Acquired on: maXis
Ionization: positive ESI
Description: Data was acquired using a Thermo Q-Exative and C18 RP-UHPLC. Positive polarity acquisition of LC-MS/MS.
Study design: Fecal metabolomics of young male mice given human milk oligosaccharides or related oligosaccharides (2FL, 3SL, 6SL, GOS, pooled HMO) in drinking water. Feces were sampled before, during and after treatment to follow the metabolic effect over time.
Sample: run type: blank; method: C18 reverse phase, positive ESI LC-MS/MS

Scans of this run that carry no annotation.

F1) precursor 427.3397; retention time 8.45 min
(107.0589,8)
(162.0731,8)
(164.2034,10)
(183.0381,9)
(184.9904,8)
(193.0113,8)
(217.1303,8)
(240.2810,8)
(245.0811,9)
(284.9323,8)
(287.1492,9)
(315.1904,11)
(322.3040,9)
(324.3309,12)
(324.3738,15)
(339.2130,10)
(345.8529,8)
(360.8511,9)
(377.2456,8)
(390.8727,8)
(424.3547,8)
(427.3392,100)

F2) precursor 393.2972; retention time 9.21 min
(90.9757,9)
(116.9878,9)
(133.9921,11)
(135.1220,10)
(149.0241,100)
(149.8874,11)
(150.0268,45)
(151.0506,12)
(158.9702,14)
(167.0613,9)
(195.9500,9)
(207.0618,8)
(226.9467,10)
(227.0754,10)
(233.0820,9)
(260.1252,11)
(279.1567,19)
(280.1620,11)
(319.1712,10)
(380.1859,10)
(391.2849,9)
(393.2958,26)

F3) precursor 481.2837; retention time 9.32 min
(109.1007,10)
(125.1365,9)
(162.9118,9)
(183.1160,11)
(217.0482,9)
(218.9296,10)
(243.8563,9)
(245.1183,11)
(272.9569,10)
(279.0037,9)
(288.1289,9)
(310.3398,9)
(341.2065,12)
(345.2503,22)
(346.1855,11)
(346.8183,9)
(375.7950,10)
(378.1649,10)
(435.2593,10)
(460.3203,9)
(479.3074,10)
(481.2837,100)

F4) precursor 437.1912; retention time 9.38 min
(109.0986,26)
(172.0830,27)
(181.0011,23)
(184.8893,100)
(185.8929,25)
(186.2199,25)
(213.0108,28)
(215.2536,29)
(221.1293,30)
(229.1047,28)
(241.0611,27)
(243.0591,29)
(252.8787,27)
(255.0583,27)
(269.1570,32)
(292.0632,24)
(327.2369,26)
(344.6890,32)
(357.4232,23)
(378.4006,27)
(434.7740,31)
(437.1932,91)

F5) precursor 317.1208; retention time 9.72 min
(107.0877,18)
(145.0712,13)
(148.0676,8)
(163.0743,9)
(171.0754,14)
(180.0702,15)
(212.1096,10)
(213.1161,14)
(215.1167,9)
(220.0961,10)
(232.0965,12)
(237.1175,14)
(238.1042,9)
(240.1762,11)
(255.1570,9)
(275.2114,10)
(282.3142,11)
(287.1243,9)
(290.1166,9)
(315.1996,11)
(315.2480,10)
(317.1213,100)

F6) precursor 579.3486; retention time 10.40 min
(111.0405,15)
(119.0025,16)
(120.9842,15)
(162.9043,13)
(163.1124,13)
(183.0676,13)
(203.0734,13)
(221.0024,13)
(243.0741,15)
(255.0617,14)
(262.8648,18)
(283.0161,14)
(287.1614,15)
(327.2295,53)
(355.0747,14)
(373.1946,13)
(373.2250,18)
(374.2445,15)
(397.2062,16)
(398.1101,18)
(577.4272,14)
(579.3507,100)

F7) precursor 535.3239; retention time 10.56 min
(135.1266,12)
(162.9120,11)
(162.9977,17)
(184.8851,13)
(205.0158,12)
(207.0332,9)
(213.0052,9)
(217.1070,9)
(229.0643,11)
(230.9816,11)
(233.0743,9)
(261.1008,9)
(269.0399,11)
(280.8599,9)
(301.1393,9)
(343.2173,18)
(352.7860,9)
(444.8175,12)
(488.5846,10)
(532.3835,17)
(533.2018,11)
(535.3229,100)

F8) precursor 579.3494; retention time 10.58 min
(90.9754,14)
(106.9518,9)
(107.9657,10)
(120.9863,9)
(148.0843,10)
(155.0244,10)
(156.9984,12)
(199.0816,9)
(206.1899,11)
(211.0365,10)
(235.0249,9)
(274.9176,8)
(292.2499,8)
(320.0022,8)
(327.2293,9)
(358.2092,10)
(373.2271,9)
(443.1559,11)
(475.2866,10)
(514.2578,10)
(514.7809,9)
(579.3456,100)

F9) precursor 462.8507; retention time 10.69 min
(90.9801,18)
(125.0987,12)
(132.9859,12)
(145.1118,17)
(158.9646,100)
(184.8849,15)
(185.1363,13)
(191.0580,12)
(191.9135,15)
(198.9947,14)
(205.0412,12)
(213.8966,19)
(226.9546,17)
(267.0185,14)
(268.1501,16)
(294.9400,19)
(325.2441,13)
(328.1545,15)
(343.2166,13)
(419.2345,12)
(460.3500,14)
(461.2389,12)

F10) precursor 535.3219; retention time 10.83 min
(100.1018,11)
(107.0463,12)
(158.9600,12)
(193.0139,19)
(207.0215,10)
(209.1378,14)
(219.0354,10)
(226.9554,10)
(255.0568,13)
(271.0290,13)
(301.1390,10)
(301.2101,15)
(318.7838,11)
(325.2011,18)
(326.1015,12)
(330.8140,10)
(343.2205,19)
(361.1801,10)
(399.0583,11)
(402.2137,11)
(532.3522,10)
(535.3231,100)

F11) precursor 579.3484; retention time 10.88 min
(90.0264,7)
(90.9756,8)
(186.9970,9)
(220.9969,8)
(245.1188,11)
(263.8710,7)
(284.1179,9)
(289.1326,8)
(313.2047,8)
(315.2027,7)
(317.1398,9)
(317.1681,7)
(327.2291,21)
(357.2024,8)
(373.2284,11)
(399.0593,8)
(427.8680,8)
(444.1391,8)
(511.0366,7)
(515.1613,8)
(531.3495,9)
(579.3505,100)

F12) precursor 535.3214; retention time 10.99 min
(104.9889,12)
(107.1242,11)
(125.0960,12)
(158.9624,26)
(184.8928,13)
(185.8910,12)
(191.0380,12)
(193.0085,12)
(263.0143,11)
(283.0816,13)
(284.0993,14)
(287.1095,10)
(311.0989,12)
(325.2213,11)
(328.2289,12)
(329.2453,14)
(330.8560,12)
(342.1862,10)
(354.9831,12)
(355.2589,16)
(443.1439,10)
(535.3216,100)

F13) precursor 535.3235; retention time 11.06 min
(95.0109,13)
(158.9729,9)
(162.9998,23)
(193.0225,10)
(226.0313,10)
(229.0088,9)
(232.9789,11)
(261.1106,12)
(271.1440,9)
(285.1070,12)
(287.0572,9)
(302.2064,9)
(369.1123,9)
(382.3404,13)
(386.9488,9)
(408.7714,10)
(465.2257,10)
(465.3504,9)
(471.1836,9)
(492.3072,17)
(533.1837,12)
(535.3240,100)

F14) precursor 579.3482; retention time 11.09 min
(141.0742,11)
(170.0526,10)
(178.9011,12)
(213.1272,10)
(230.9533,10)
(244.0833,10)
(277.8165,12)
(279.0107,10)
(289.1796,11)
(299.1970,12)
(315.1918,10)
(327.2682,13)
(328.2260,22)
(331.1581,12)
(343.2157,11)
(373.2325,23)
(373.2678,11)
(413.1397,10)
(425.1375,10)
(444.1345,10)
(445.1237,11)
(579.3484,100)

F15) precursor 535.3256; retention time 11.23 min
(80.0453,13)
(158.9645,13)
(162.9942,14)
(176.9791,9)
(184.9777,11)
(189.0418,9)
(221.0092,19)
(232.9826,9)
(235.0350,9)
(237.1644,9)
(263.0294,9)
(297.0629,10)
(300.9749,9)
(301.2166,13)
(331.0072,10)
(343.2230,9)
(344.1704,10)
(403.1770,10)
(419.3139,11)
(492.1080,9)
(506.3792,9)
(535.3247,100)

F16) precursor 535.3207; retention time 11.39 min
(61.0758,12)
(122.9730,12)
(140.0415,11)
(162.9906,12)
(171.0048,11)
(178.9032,12)
(182.8520,11)
(192.9998,11)
(216.0736,13)
(233.0843,12)
(256.2562,11)
(271.1136,10)
(279.1857,11)
(282.0730,11)
(301.2145,11)
(302.2158,11)
(330.8062,11)
(343.8105,11)
(355.2536,11)
(377.9592,12)
(452.6572,11)
(535.3182,100)

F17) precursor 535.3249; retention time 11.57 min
(131.0422,11)
(155.9741,12)
(158.9637,19)
(162.9970,30)
(171.9971,13)
(173.1252,14)
(174.9926,10)
(176.9731,12)
(225.0428,10)
(228.0982,12)
(228.1280,10)
(255.0617,11)
(270.9295,13)
(271.8972,13)
(285.1806,10)
(318.8372,12)
(369.1005,12)
(397.1665,15)
(451.2045,12)
(488.2899,12)
(496.2777,13)
(535.3236,100)

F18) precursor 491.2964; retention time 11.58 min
(90.9775,13)
(111.0446,10)
(120.9841,12)
(138.0960,12)
(139.0344,11)
(148.9906,10)
(163.0004,11)
(171.0234,11)
(184.0884,13)
(184.9798,17)
(204.0405,11)
(221.0007,10)
(231.0513,10)
(243.0530,11)
(255.0571,11)
(313.2288,12)
(327.2296,10)
(333.0343,10)
(360.0591,11)
(421.2847,11)
(489.2979,17)
(491.2976,100)

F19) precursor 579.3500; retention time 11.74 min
(140.0815,12)
(157.0407,12)
(175.9640,15)
(177.0521,13)
(206.9841,13)
(227.1198,16)
(229.0653,14)
(238.8986,12)
(242.8945,11)
(243.0898,12)
(250.9913,13)
(311.1068,12)
(326.2770,12)
(327.2285,15)
(328.2251,13)
(351.2448,12)
(373.2312,20)
(375.1665,15)
(510.3294,15)
(533.3398,12)
(534.3625,13)
(579.3495,100)

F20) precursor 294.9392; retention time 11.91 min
(87.8627,10)
(90.9780,33)
(115.9649,100)
(116.9856,10)
(117.9607,37)
(118.9635,11)
(119.9562,20)
(126.0500,11)
(135.9737,15)
(158.9667,10)
(185.9651,11)
(187.9657,10)
(196.9865,12)
(197.9614,10)
(209.1207,14)
(217.1977,10)
(229.9590,16)
(247.9670,15)
(254.2870,18)
(255.1379,13)
(257.1454,10)
(293.1379,10)

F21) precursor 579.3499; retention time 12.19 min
(90.9776,18)
(115.9301,10)
(132.1071,10)
(155.0271,11)
(168.8957,11)
(174.9989,11)
(189.9250,12)
(232.9757,15)
(236.0351,10)
(255.0676,12)
(283.1064,13)
(299.2044,13)
(316.2124,11)
(327.2273,23)
(328.2218,37)
(371.1620,12)
(374.2414,24)
(378.1264,12)
(443.1563,11)
(445.1906,11)
(454.2924,13)
(579.3526,100)

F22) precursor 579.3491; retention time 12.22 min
(133.9784,8)
(159.0405,8)
(179.0049,10)
(184.0779,9)
(187.0078,8)
(205.0189,8)
(217.0574,12)
(222.0086,9)
(233.0778,8)
(234.9463,9)
(259.0013,9)
(280.1842,9)
(295.0201,9)
(327.2271,24)
(328.2354,12)
(338.1222,9)
(343.2140,13)
(353.1710,9)
(413.1763,9)
(445.2208,9)
(576.4133,12)
(579.3510,100)

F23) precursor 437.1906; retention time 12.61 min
(90.9830,11)
(127.0672,11)
(148.9829,12)
(163.0004,28)
(174.9947,11)
(181.0526,11)
(218.9940,10)
(235.0580,11)
(239.0523,13)
(255.0569,22)
(267.0569,12)
(275.1644,10)
(285.0924,11)
(287.1537,12)
(301.1314,11)
(325.2054,14)
(327.2231,10)
(389.2343,10)
(399.1765,11)
(409.1396,10)
(435.3270,21)
(437.1920,100)

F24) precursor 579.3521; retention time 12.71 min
(159.0058,11)
(184.8884,10)
(184.9803,11)
(212.9885,12)
(221.0060,9)
(227.0972,19)
(234.0033,12)
(239.0693,10)
(260.1485,12)
(286.0854,13)
(305.0582,10)
(315.1822,10)
(316.1358,10)
(327.2282,17)
(341.2520,12)
(343.2189,10)
(442.2191,11)
(444.1400,10)
(535.2529,9)
(535.2943,9)
(577.3365,9)
(579.3503,100)

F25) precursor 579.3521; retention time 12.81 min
(139.0370,10)
(155.0324,13)
(162.9097,12)
(183.0117,13)
(226.9530,13)
(232.9822,10)
(233.0854,13)
(235.0166,15)
(243.0877,13)
(246.0816,12)
(251.0115,10)
(255.0568,19)
(301.2333,12)
(327.2260,34)
(328.2266,15)
(357.0148,11)
(371.2241,10)
(373.2343,21)
(403.0486,13)
(444.1464,11)
(533.3221,10)
(579.3505,100)

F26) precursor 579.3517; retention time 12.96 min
(132.9955,10)
(158.9981,12)
(164.9154,10)
(184.0728,10)
(214.0806,11)
(216.0630,10)
(259.1233,13)
(274.9616,11)
(301.2126,11)
(309.1303,11)
(327.0942,11)
(327.2287,18)
(328.2350,14)
(335.1537,11)
(341.4096,14)
(343.2192,10)
(345.0668,11)
(359.1667,10)
(363.2093,13)
(443.1430,10)
(515.0491,11)
(579.3530,100)

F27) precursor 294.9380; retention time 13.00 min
(90.9739,13)
(99.9465,10)
(99.9706,10)
(107.0485,11)
(115.8487,9)
(115.9627,84)
(116.9698,19)
(117.9605,100)
(119.9547,28)
(133.9764,14)
(135.9690,9)
(143.9574,9)
(158.9666,22)
(172.0856,14)
(178.1650,11)
(193.0995,9)
(195.9636,9)
(205.1550,9)
(221.0140,9)
(229.9693,9)
(231.9529,11)
(251.1681,9)

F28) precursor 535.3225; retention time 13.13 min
(116.9704,9)
(158.9661,9)
(162.9970,17)
(184.8846,11)
(199.0002,12)
(235.0106,13)
(237.0559,11)
(242.9814,10)
(244.9531,9)
(298.9659,9)
(300.3183,11)
(325.2119,18)
(329.2103,11)
(336.2121,14)
(338.9991,10)
(354.9955,9)
(366.9490,11)
(399.2526,9)
(400.2440,9)
(425.1652,9)
(533.2642,14)
(535.3245,100)

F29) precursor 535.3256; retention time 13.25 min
(90.9773,11)
(155.0325,11)
(158.9649,16)
(162.9979,20)
(173.0185,19)
(199.0993,12)
(235.0191,11)
(243.0259,13)
(267.0455,10)
(267.9201,9)
(292.0677,9)
(301.2145,18)
(302.2105,11)
(312.9343,9)
(329.2551,10)
(353.2388,10)
(354.0089,12)
(366.0031,11)
(396.8311,11)
(423.0792,12)
(449.4341,14)
(535.3255,100)

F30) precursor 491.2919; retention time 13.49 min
(120.9856,11)
(162.9896,11)
(204.0167,12)
(220.9982,9)
(244.9209,10)
(247.0192,13)
(255.0634,11)
(269.1263,10)
(287.1698,12)
(293.2111,13)
(323.1557,9)
(325.8055,10)
(343.2280,9)
(355.1775,12)
(357.2035,11)
(386.4689,9)
(391.1888,11)
(426.2010,9)
(445.2005,11)
(447.1951,10)
(489.3904,9)
(491.2936,100)

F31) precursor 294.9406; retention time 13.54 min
(97.9559,11)
(106.0661,9)
(115.9655,100)
(116.9689,24)
(117.9602,40)
(118.9668,16)
(119.9582,31)
(120.9497,8)
(133.9708,9)
(135.9738,11)
(153.9924,9)
(154.9708,10)
(157.0840,9)
(158.9646,21)
(185.9674,11)
(196.1150,11)
(200.9580,9)
(209.1072,8)
(214.9660,8)
(216.0926,9)
(219.1101,8)
(249.9694,10)

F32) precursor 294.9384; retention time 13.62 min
(79.0327,11)
(90.9750,20)
(115.9643,100)
(116.9705,12)
(117.9584,43)
(118.9599,22)
(119.9540,13)
(119.9803,10)
(133.9762,11)
(142.0746,11)
(142.1788,11)
(147.9514,11)
(148.9662,11)
(158.9638,17)
(226.9494,12)
(229.9584,10)
(231.1584,12)
(247.9668,16)
(252.2721,12)
(254.1479,11)
(254.2879,11)
(265.1021,12)

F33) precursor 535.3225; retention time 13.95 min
(90.9736,12)
(107.9697,12)
(135.0062,11)
(158.9634,12)
(162.9986,28)
(179.9392,15)
(184.8949,15)
(191.0414,13)
(193.0100,12)
(261.0361,14)
(270.8325,13)
(300.7905,11)
(303.0114,12)
(321.0093,12)
(328.9903,12)
(345.2647,12)
(367.2081,12)
(377.7857,12)
(469.2082,13)
(475.8067,13)
(533.3136,18)
(535.3250,100)
